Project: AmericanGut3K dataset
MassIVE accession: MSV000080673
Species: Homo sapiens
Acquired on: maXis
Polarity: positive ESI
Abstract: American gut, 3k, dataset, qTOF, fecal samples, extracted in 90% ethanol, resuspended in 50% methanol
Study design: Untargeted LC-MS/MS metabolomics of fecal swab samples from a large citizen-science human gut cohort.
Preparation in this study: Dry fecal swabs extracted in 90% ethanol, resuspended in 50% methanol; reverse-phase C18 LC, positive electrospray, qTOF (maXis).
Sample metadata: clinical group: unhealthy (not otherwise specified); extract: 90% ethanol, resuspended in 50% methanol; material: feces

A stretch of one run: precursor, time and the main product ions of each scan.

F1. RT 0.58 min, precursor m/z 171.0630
msms <- data.frame(mz_values = c(84.959, 97.042, 128.988, 138.961, 139.039, 141.046, 169.143, 171.065),
  intensity_values = c(5, 7, 5, 6, 17, 5, 3, 100))

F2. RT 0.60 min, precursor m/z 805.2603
msms <- data.frame(mz_values = c(117.058, 118.057, 163.058, 321.039, 347.108, 365.102, 366.120, 381.059, 405.097, 413.129, 462.213, 463.140, 464.144, 465.159, 467.138, 527.644, 533.142, 571.086, 577.158, 622.034, 655.204, 695.537),
  intensity_values = c(6, 7, 8, 6, 7, 10, 8, 6, 5, 5, 6, 100, 20, 11, 26, 6, 5, 7, 7, 6, 6, 6))

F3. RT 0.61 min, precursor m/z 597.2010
msms <- data.frame(mz_values = c(190.975, 212.041, 227.024, 259.983, 261.061, 272.066, 278.983, 288.110, 289.023, 317.085, 321.060, 329.058, 344.087, 345.092, 362.100, 365.105, 366.111, 426.125, 448.110, 482.117, 526.018, 594.151),
  intensity_values = c(11, 12, 10, 8, 9, 9, 9, 9, 10, 8, 12, 9, 10, 10, 8, 100, 17, 8, 9, 10, 10, 10))

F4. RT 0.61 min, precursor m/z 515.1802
msms <- data.frame(mz_values = c(127.039, 132.955, 163.060, 193.073, 215.058, 255.086, 263.067, 265.067, 267.045, 275.085, 281.056, 283.080, 284.083, 285.096, 325.116, 330.083, 362.090, 365.104, 393.061, 420.127, 427.085, 460.558),
  intensity_values = c(11, 7, 20, 9, 10, 43, 10, 7, 7, 8, 11, 100, 23, 64, 8, 9, 14, 13, 7, 8, 8, 11))

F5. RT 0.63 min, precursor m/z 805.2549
msms <- data.frame(mz_values = c(112.994, 232.994, 243.082, 347.097, 353.095, 365.106, 366.122, 411.120, 460.130, 462.183, 463.144, 464.145, 467.135, 527.153, 533.143, 539.076, 555.717, 574.638, 580.594, 619.115, 622.038, 805.243),
  intensity_values = c(5, 5, 6, 7, 9, 18, 5, 11, 12, 6, 100, 30, 14, 5, 6, 4, 5, 5, 5, 5, 6, 8))

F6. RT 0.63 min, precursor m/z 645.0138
msms <- data.frame(mz_values = c(99.047, 145.050, 163.059, 203.051, 258.991, 279.050, 302.095, 347.095, 353.085, 365.104, 366.103, 367.110, 517.073, 645.013),
  intensity_values = c(6, 11, 15, 7, 8, 4, 6, 12, 4, 100, 17, 8, 5, 30))

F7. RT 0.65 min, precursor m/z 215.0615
msms <- data.frame(mz_values = c(81.034, 84.958, 97.025, 99.047, 111.046, 125.024, 143.990, 144.979, 145.049, 151.073, 156.075, 159.001, 166.120, 170.088, 175.025, 181.113, 183.015, 193.036, 197.041, 197.083, 201.004, 211.051),
  intensity_values = c(27, 28, 38, 59, 31, 27, 38, 31, 29, 28, 34, 46, 28, 35, 34, 32, 35, 79, 35, 41, 33, 100))

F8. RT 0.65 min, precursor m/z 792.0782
msms <- data.frame(mz_values = c(171.064, 194.033, 205.050, 251.035, 254.029, 263.015, 308.023, 351.371, 392.034, 405.072, 449.138, 451.147, 478.109, 508.258, 520.622, 557.156, 609.234, 625.757, 644.013, 645.019, 659.133, 750.144),
  intensity_values = c(100, 11, 7, 8, 8, 7, 8, 7, 10, 11, 10, 7, 8, 7, 9, 8, 7, 7, 80, 13, 7, 7))

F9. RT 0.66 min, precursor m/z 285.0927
msms <- data.frame(mz_values = c(111.081, 135.078, 137.017, 155.032, 158.999, 169.157, 190.048, 191.036, 200.044, 205.053, 208.050, 214.996, 237.060, 238.034, 256.071, 262.063, 265.033, 270.058, 273.056, 275.046, 283.081, 285.097),
  intensity_values = c(8, 9, 12, 8, 13, 9, 9, 15, 9, 14, 11, 9, 9, 7, 7, 12, 8, 8, 9, 8, 35, 100))

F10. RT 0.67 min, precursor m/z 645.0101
msms <- data.frame(mz_values = c(85.029, 128.039, 145.054, 203.081, 301.092, 347.101, 357.028, 365.105, 366.109, 373.112, 398.085, 499.064, 645.015),
  intensity_values = c(4, 6, 5, 5, 12, 11, 4, 100, 18, 4, 5, 5, 25))

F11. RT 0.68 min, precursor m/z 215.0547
msms <- data.frame(mz_values = c(99.040, 117.053, 119.056, 123.083, 128.989, 137.067, 145.034, 151.073, 155.091, 155.142, 176.053, 197.084, 201.048, 205.002, 215.054),
  intensity_values = c(2, 3, 4, 3, 3, 4, 4, 3, 3, 3, 6, 7, 4, 6, 100))

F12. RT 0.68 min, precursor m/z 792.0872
msms <- data.frame(mz_values = c(171.063, 203.029, 214.065, 243.055, 260.982, 276.941, 297.023, 319.075, 321.052, 335.007, 365.109, 409.129, 411.126, 446.091, 449.130, 509.140, 510.059, 532.202, 542.181, 623.679, 644.009, 645.007),
  intensity_values = c(100, 8, 7, 8, 8, 7, 8, 10, 9, 7, 11, 10, 7, 7, 12, 7, 11, 8, 8, 8, 76, 11))

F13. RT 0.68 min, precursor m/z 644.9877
msms <- data.frame(mz_values = c(163.059, 232.953, 281.046, 325.123, 340.162, 347.094, 362.939, 364.096, 365.107, 366.113, 416.117, 441.338, 477.097, 593.769, 643.247),
  intensity_values = c(7, 5, 4, 4, 6, 13, 5, 5, 100, 16, 5, 5, 7, 6, 5))

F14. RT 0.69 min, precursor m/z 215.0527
msms <- data.frame(mz_values = c(83.050, 83.089, 84.960, 85.957, 87.043, 93.065, 108.050, 116.964, 117.056, 131.004, 143.995, 151.074, 170.122, 171.994, 172.981, 193.040, 193.985, 194.979, 197.083, 198.090, 208.991, 215.052),
  intensity_values = c(4, 5, 4, 5, 4, 5, 3, 5, 17, 6, 4, 4, 4, 7, 6, 3, 6, 5, 11, 5, 4, 100))

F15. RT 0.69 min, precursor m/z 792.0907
msms <- data.frame(mz_values = c(169.052, 171.039, 171.063, 172.067, 200.995, 259.961, 280.060, 288.925, 317.277, 335.057, 353.034, 417.074, 431.117, 449.118, 450.135, 451.120, 533.126, 559.618, 610.343, 643.929, 644.001, 645.011),
  intensity_values = c(9, 8, 100, 15, 7, 8, 10, 7, 9, 8, 8, 8, 8, 16, 9, 7, 7, 7, 7, 7, 45, 7))

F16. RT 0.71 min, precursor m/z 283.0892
msms <- data.frame(mz_values = c(123.046, 133.005, 133.082, 136.061, 139.109, 140.024, 156.041, 165.967, 175.055, 217.032, 233.926, 263.060, 265.072, 272.071),
  intensity_values = c(89, 60, 51, 47, 87, 64, 47, 43, 55, 77, 38, 38, 100, 60))

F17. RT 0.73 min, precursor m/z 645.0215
msms <- data.frame(mz_values = c(85.022, 157.044, 237.009, 280.065, 289.093, 301.087, 302.091, 303.109, 306.109, 329.041, 336.094, 347.096, 365.105, 366.115, 367.111, 413.127, 441.958, 471.130, 501.097, 510.538, 549.160, 571.134),
  intensity_values = c(5, 5, 4, 6, 7, 11, 5, 9, 5, 6, 7, 14, 100, 11, 7, 5, 5, 6, 5, 6, 5, 5))

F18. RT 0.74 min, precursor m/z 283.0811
msms <- data.frame(mz_values = c(81.033, 111.042, 116.066, 118.084, 119.086, 163.028, 169.074, 191.039, 195.124, 198.992, 221.020, 228.096, 235.066, 237.049, 263.062, 265.067, 266.059, 267.032, 275.153, 281.055, 283.079),
  intensity_values = c(3, 3, 5, 3, 3, 4, 3, 4, 2, 2, 2, 3, 3, 5, 7, 5, 4, 2, 3, 3, 100))

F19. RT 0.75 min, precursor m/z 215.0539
msms <- data.frame(mz_values = c(85.027, 99.041, 108.086, 110.974, 117.047, 124.989, 125.056, 148.982, 151.078, 151.874, 164.023, 164.987, 167.028, 173.009, 182.028, 185.998, 186.034, 189.040, 193.047, 197.080, 209.056, 215.054),
  intensity_values = c(12, 12, 5, 7, 8, 5, 7, 7, 7, 5, 5, 7, 5, 7, 5, 5, 6, 6, 5, 11, 7, 100))

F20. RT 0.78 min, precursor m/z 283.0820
msms <- data.frame(mz_values = c(89.058, 90.058, 129.026, 151.041, 155.070, 161.050, 177.106, 185.011, 191.073, 207.023, 209.082, 209.957, 217.053, 218.057, 231.068, 233.906, 239.004, 249.181, 254.057, 265.071, 275.061, 283.078),
  intensity_values = c(6, 5, 3, 3, 4, 6, 3, 6, 3, 4, 3, 4, 5, 4, 3, 3, 7, 3, 5, 5, 3, 100))

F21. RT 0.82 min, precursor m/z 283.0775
msms <- data.frame(mz_values = c(89.060, 99.044, 110.976, 111.012, 111.044, 127.149, 133.085, 139.041, 144.979, 151.038, 162.028, 178.114, 179.176, 182.977, 199.174, 221.047, 231.071, 265.061, 283.077),
  intensity_values = c(10, 5, 5, 5, 4, 3, 3, 4, 5, 4, 4, 4, 5, 8, 5, 4, 3, 9, 100))

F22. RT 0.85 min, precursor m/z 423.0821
msms <- data.frame(mz_values = c(99.046, 101.057, 151.038, 191.060, 210.989, 215.006, 223.055, 225.089, 235.982, 243.089, 249.041, 263.084, 307.081, 323.064, 324.061, 327.081, 341.253, 351.373, 362.095, 365.107, 365.138, 378.035),
  intensity_values = c(13, 13, 9, 10, 10, 14, 16, 12, 10, 13, 18, 10, 12, 100, 24, 9, 13, 13, 17, 10, 11, 11))

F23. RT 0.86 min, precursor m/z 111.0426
msms <- data.frame(mz_values = c(82.873, 83.048, 111.044),
  intensity_values = c(11, 100, 74))

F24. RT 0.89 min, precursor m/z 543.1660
msms <- data.frame(mz_values = c(111.044, 141.054, 202.012, 231.017, 234.987, 246.020, 249.030, 249.125, 263.063, 282.089, 283.078, 284.079, 285.090, 289.114, 301.093, 313.088, 344.994, 352.078, 376.012, 391.088, 404.088, 493.033),
  intensity_values = c(6, 5, 6, 6, 11, 6, 6, 7, 6, 8, 100, 15, 20, 6, 7, 7, 6, 6, 6, 7, 6, 6))

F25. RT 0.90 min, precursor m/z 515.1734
msms <- data.frame(mz_values = c(145.048, 255.084, 273.029, 283.079, 284.084, 285.094, 301.088, 303.038, 401.102, 402.112, 512.098),
  intensity_values = c(4, 16, 4, 100, 13, 16, 8, 4, 4, 5, 4))

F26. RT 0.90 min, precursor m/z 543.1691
msms <- data.frame(mz_values = c(145.064, 176.049, 188.972, 229.072, 236.088, 265.054, 265.077, 266.987, 283.077, 284.078, 285.092, 301.107, 311.077, 313.089, 315.103, 324.016, 347.058, 364.669, 373.083, 470.652, 481.116, 541.168),
  intensity_values = c(8, 6, 6, 5, 4, 5, 5, 6, 100, 9, 10, 6, 11, 12, 7, 6, 5, 5, 5, 8, 5, 11))

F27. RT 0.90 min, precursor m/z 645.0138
msms <- data.frame(mz_values = c(145.048, 163.061, 196.122, 231.058, 232.088, 300.065, 301.089, 315.100, 325.110, 331.134, 365.105, 366.018, 366.058, 366.116, 367.125, 369.973, 392.039, 397.086, 463.141, 501.609, 513.081, 645.006),
  intensity_values = c(9, 13, 10, 11, 9, 10, 9, 9, 8, 10, 100, 8, 10, 21, 12, 16, 9, 9, 9, 9, 10, 66))

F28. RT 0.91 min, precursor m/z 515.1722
msms <- data.frame(mz_values = c(195.998, 202.978, 255.083, 265.066, 281.062, 283.035, 283.078, 284.084, 285.088, 313.118, 315.980, 381.065, 392.134, 407.034, 482.156),
  intensity_values = c(5, 5, 23, 4, 8, 5, 100, 17, 8, 5, 6, 4, 5, 4, 5))

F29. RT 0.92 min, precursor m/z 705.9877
msms <- data.frame(mz_values = c(194.998, 242.766, 263.067, 295.040, 347.091, 353.097, 365.106, 366.114, 375.061, 381.050, 397.120, 399.040, 459.984, 522.135, 533.147, 571.220, 614.915, 617.133, 622.033, 644.010, 665.962, 705.980),
  intensity_values = c(4, 7, 5, 5, 14, 5, 100, 11, 5, 5, 6, 5, 5, 5, 7, 7, 5, 5, 7, 18, 5, 13))

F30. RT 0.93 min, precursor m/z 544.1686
msms <- data.frame(mz_values = c(254.058, 255.088, 265.068, 283.081, 284.083, 285.098, 287.114, 296.018, 301.094, 311.076, 313.098, 365.102, 366.116, 395.109, 397.056, 424.493, 470.051),
  intensity_values = c(5, 5, 9, 100, 12, 9, 4, 4, 4, 7, 6, 12, 5, 4, 6, 5, 5))

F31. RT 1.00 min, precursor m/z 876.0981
msms <- data.frame(mz_values = c(235.012, 255.084, 256.021, 256.079, 257.100, 305.897, 342.873, 372.947, 383.999, 389.038, 393.951, 409.815, 435.152, 447.131, 483.169, 492.979, 546.091, 565.558, 644.019, 759.460, 774.099, 863.070),
  intensity_values = c(6, 100, 6, 10, 18, 7, 10, 6, 7, 10, 6, 6, 9, 6, 7, 8, 7, 7, 20, 6, 7, 7))

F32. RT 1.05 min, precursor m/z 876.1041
msms <- data.frame(mz_values = c(215.087, 243.016, 253.070, 255.084, 256.093, 260.993, 291.044, 353.106, 407.005, 476.038, 527.479, 533.164, 602.399, 644.018),
  intensity_values = c(5, 5, 4, 100, 11, 7, 4, 4, 4, 5, 5, 5, 5, 14))

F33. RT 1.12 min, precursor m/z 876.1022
msms <- data.frame(mz_values = c(240.056, 253.069, 255.084, 256.083, 257.093, 321.063, 365.106, 388.004, 427.931, 488.942, 502.091, 510.120, 517.514, 583.484, 600.026, 633.548, 644.016, 645.007, 646.008, 700.946),
  intensity_values = c(5, 12, 100, 12, 6, 8, 4, 4, 4, 5, 5, 5, 5, 4, 4, 6, 12, 8, 6, 5))

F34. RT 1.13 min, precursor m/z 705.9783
msms <- data.frame(mz_values = c(86.095, 141.997, 231.011, 251.049, 252.989, 358.909, 365.105, 365.993, 366.113, 373.964, 387.883, 393.969, 401.132, 401.466, 580.069, 602.023, 622.029, 628.777, 640.993, 644.012, 649.296, 705.987),
  intensity_values = c(9, 10, 10, 8, 9, 10, 100, 9, 17, 7, 7, 8, 11, 8, 8, 19, 21, 13, 8, 23, 13, 14))

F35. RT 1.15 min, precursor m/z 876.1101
msms <- data.frame(mz_values = c(255.085, 256.087, 644.009, 645.026),
  intensity_values = c(100, 11, 18, 6))

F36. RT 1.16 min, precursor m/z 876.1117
msms <- data.frame(mz_values = c(253.062, 255.084, 256.087, 644.005),
  intensity_values = c(4, 100, 10, 21))

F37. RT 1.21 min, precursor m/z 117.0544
msms <- data.frame(mz_values = c(99.043, 115.521, 117.055),
  intensity_values = c(59, 25, 100))

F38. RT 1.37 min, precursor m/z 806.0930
msms <- data.frame(mz_values = c(185.078, 187.087, 205.868, 255.073, 328.985, 439.038, 463.142, 471.372, 504.022, 573.034, 575.176, 582.144, 584.051, 613.476, 622.039, 634.074, 643.971, 644.013, 645.119, 649.297, 762.941, 790.775),
  intensity_values = c(100, 11, 6, 7, 10, 8, 6, 8, 10, 14, 7, 13, 9, 11, 6, 8, 6, 35, 6, 14, 8, 6))

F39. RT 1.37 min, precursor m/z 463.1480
msms <- data.frame(mz_values = c(176.021, 228.875, 229.218, 245.092, 247.034, 255.070, 294.051, 302.923, 319.055, 329.082, 347.096, 348.096, 359.150, 365.833, 371.058, 372.943, 400.125, 402.490, 429.242, 463.143),
  intensity_values = c(7, 5, 6, 14, 9, 11, 8, 8, 7, 10, 10, 8, 6, 5, 7, 8, 8, 13, 6, 100))

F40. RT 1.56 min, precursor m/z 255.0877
msms <- data.frame(mz_values = c(81.068, 90.120, 136.977, 139.033, 165.009, 195.130, 225.922),
  intensity_values = c(77, 64, 34, 100, 45, 91, 54))

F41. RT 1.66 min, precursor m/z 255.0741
msms <- data.frame(mz_values = c(89.060, 196.082, 202.966, 204.065, 204.953, 212.963, 214.969, 220.998, 231.023, 232.970, 236.916),
  intensity_values = c(80, 86, 57, 66, 69, 83, 100, 60, 83, 71, 69))

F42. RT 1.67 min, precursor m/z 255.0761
msms <- data.frame(mz_values = c(84.080, 89.060, 112.970, 149.013, 153.015, 188.987, 191.037, 194.993, 195.207, 203.935, 206.058, 210.145, 212.938, 219.213, 219.971, 229.955, 232.879, 238.023, 239.153, 247.974),
  intensity_values = c(50, 100, 31, 39, 44, 42, 53, 39, 39, 31, 29, 34, 34, 27, 63, 58, 40, 45, 82, 34))

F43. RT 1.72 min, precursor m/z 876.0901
msms <- data.frame(mz_values = c(255.083, 256.088, 479.509, 493.525, 560.099, 644.001, 689.768, 741.000),
  intensity_values = c(100, 12, 5, 5, 4, 24, 4, 5))

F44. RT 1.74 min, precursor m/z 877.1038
msms <- data.frame(mz_values = c(201.070, 235.975, 253.259, 255.084, 256.092, 346.905, 423.413, 522.993, 555.382, 622.024, 644.014, 645.013, 752.848),
  intensity_values = c(5, 4, 5, 100, 13, 4, 5, 5, 4, 5, 31, 7, 5))

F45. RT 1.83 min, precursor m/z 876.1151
msms <- data.frame(mz_values = c(253.070, 255.082, 256.087, 365.105, 380.956, 421.997, 445.314, 622.031, 644.013, 645.012, 699.894),
  intensity_values = c(4, 100, 14, 6, 5, 5, 5, 4, 26, 11, 5))

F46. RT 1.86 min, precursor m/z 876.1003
msms <- data.frame(mz_values = c(153.993, 206.008, 234.916, 255.086, 256.088, 257.092, 280.899, 361.999, 454.950, 464.994, 502.543, 560.774, 562.984, 625.067, 643.937, 644.013, 645.007, 745.908),
  intensity_values = c(4, 7, 5, 100, 8, 7, 5, 4, 4, 6, 5, 6, 4, 4, 7, 77, 13, 5))

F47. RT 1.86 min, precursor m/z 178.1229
msms <- data.frame(mz_values = c(84.953, 91.052, 110.975, 119.044, 124.027, 150.014, 154.040, 158.972, 178.125),
  intensity_values = c(10, 10, 11, 10, 11, 7, 8, 6, 100))

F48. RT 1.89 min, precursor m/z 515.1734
msms <- data.frame(mz_values = c(187.036, 209.994, 225.003, 239.024, 255.089, 260.847, 265.069, 266.074, 267.088, 281.071, 283.080, 283.120, 284.085, 285.093, 292.847, 293.075, 316.987, 335.078, 414.054, 424.931, 427.495, 484.988),
  intensity_values = c(7, 8, 8, 6, 31, 6, 14, 10, 5, 9, 100, 6, 17, 12, 11, 6, 5, 7, 8, 8, 8, 8))

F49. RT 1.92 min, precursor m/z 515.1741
msms <- data.frame(mz_values = c(119.002, 145.047, 167.959, 173.999, 182.927, 223.010, 255.082, 257.053, 265.070, 269.045, 283.079, 284.084, 285.099, 329.000, 348.111, 351.049, 365.110, 445.045, 450.929, 509.961),
  intensity_values = c(8, 5, 4, 5, 5, 6, 12, 9, 7, 6, 100, 19, 10, 5, 5, 5, 4, 4, 4, 4))

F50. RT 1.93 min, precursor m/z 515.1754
msms <- data.frame(mz_values = c(117.053, 155.062, 183.073, 223.044, 243.044, 255.084, 256.080, 265.068, 283.080, 284.084, 285.094, 287.117, 301.070, 313.028, 346.090, 346.969, 381.129, 382.124, 387.090, 397.120, 423.344, 500.171),
  intensity_values = c(6, 5, 9, 6, 5, 36, 6, 17, 100, 16, 32, 8, 4, 5, 5, 5, 5, 6, 4, 5, 6, 5))

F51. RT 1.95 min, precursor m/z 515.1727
msms <- data.frame(mz_values = c(98.975, 117.053, 140.985, 255.084, 265.059, 283.040, 283.079, 284.088, 285.090, 380.049, 455.008),
  intensity_values = c(4, 4, 4, 37, 7, 8, 100, 11, 12, 4, 4))

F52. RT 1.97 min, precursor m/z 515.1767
msms <- data.frame(mz_values = c(255.083, 281.064, 283.080, 284.081, 285.094, 287.131, 305.065, 419.109),
  intensity_values = c(34, 7, 100, 12, 13, 6, 4, 4))

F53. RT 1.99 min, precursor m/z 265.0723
msms <- data.frame(mz_values = c(99.044, 99.988, 111.080, 140.095, 145.051, 148.990, 157.048, 163.981, 187.035, 200.984, 207.045, 215.057, 219.052, 231.033, 237.066, 241.014, 243.006, 245.885, 249.075, 262.893, 265.069),
  intensity_values = c(13, 8, 8, 8, 10, 7, 8, 9, 10, 5, 7, 6, 7, 12, 7, 8, 6, 6, 7, 5, 100))

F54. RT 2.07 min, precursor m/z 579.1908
msms <- data.frame(mz_values = c(154.055, 186.984, 223.029, 273.968, 280.984, 284.052, 290.995, 301.023, 315.087, 316.902, 321.051, 336.867, 365.107, 383.136, 403.051, 417.129, 421.094, 481.141, 509.522, 526.517, 561.012, 579.190),
  intensity_values = c(9, 9, 8, 8, 9, 10, 8, 8, 7, 11, 11, 9, 8, 10, 8, 7, 10, 7, 13, 14, 7, 100))

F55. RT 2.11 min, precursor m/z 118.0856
msms <- data.frame(mz_values = c(91.052, 118.086),
  intensity_values = c(16, 100))

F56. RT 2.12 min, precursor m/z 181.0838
msms <- data.frame(mz_values = c(97.970, 101.061, 123.042, 133.021, 137.062, 141.960, 145.091, 145.106, 155.068, 156.999, 159.027, 159.948, 159.968, 165.030, 165.053, 181.083),
  intensity_values = c(5, 6, 28, 6, 3, 8, 4, 7, 4, 4, 8, 4, 13, 8, 4, 100))

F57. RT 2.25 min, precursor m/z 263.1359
msms <- data.frame(mz_values = c(97.065, 118.070, 128.984, 134.062, 168.038, 193.047, 205.040, 206.002, 214.916, 225.022, 245.072, 248.270, 258.966, 261.131, 263.139),
  intensity_values = c(7, 5, 7, 5, 7, 4, 8, 5, 4, 4, 5, 7, 5, 100, 30))

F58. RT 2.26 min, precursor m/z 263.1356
msms <- data.frame(mz_values = c(101.049, 207.055, 209.253, 227.880, 250.027, 261.030, 261.093, 261.129, 263.137),
  intensity_values = c(5, 4, 5, 4, 4, 5, 6, 100, 31))

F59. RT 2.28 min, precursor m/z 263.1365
msms <- data.frame(mz_values = c(101.056, 117.071, 122.041, 143.049, 196.046, 261.132, 263.139),
  intensity_values = c(7, 4, 6, 5, 6, 100, 30))

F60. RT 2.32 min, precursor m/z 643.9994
msms <- data.frame(mz_values = c(125.060, 241.086, 245.931, 247.023, 271.975, 291.045, 321.963, 333.098, 346.891, 351.981, 381.075, 396.800, 433.017, 433.976, 471.002, 509.483, 574.516, 602.035, 603.021, 641.003, 642.025, 644.009),
  intensity_values = c(9, 8, 9, 14, 8, 7, 12, 10, 10, 14, 7, 8, 8, 7, 10, 8, 7, 8, 8, 13, 9, 100))
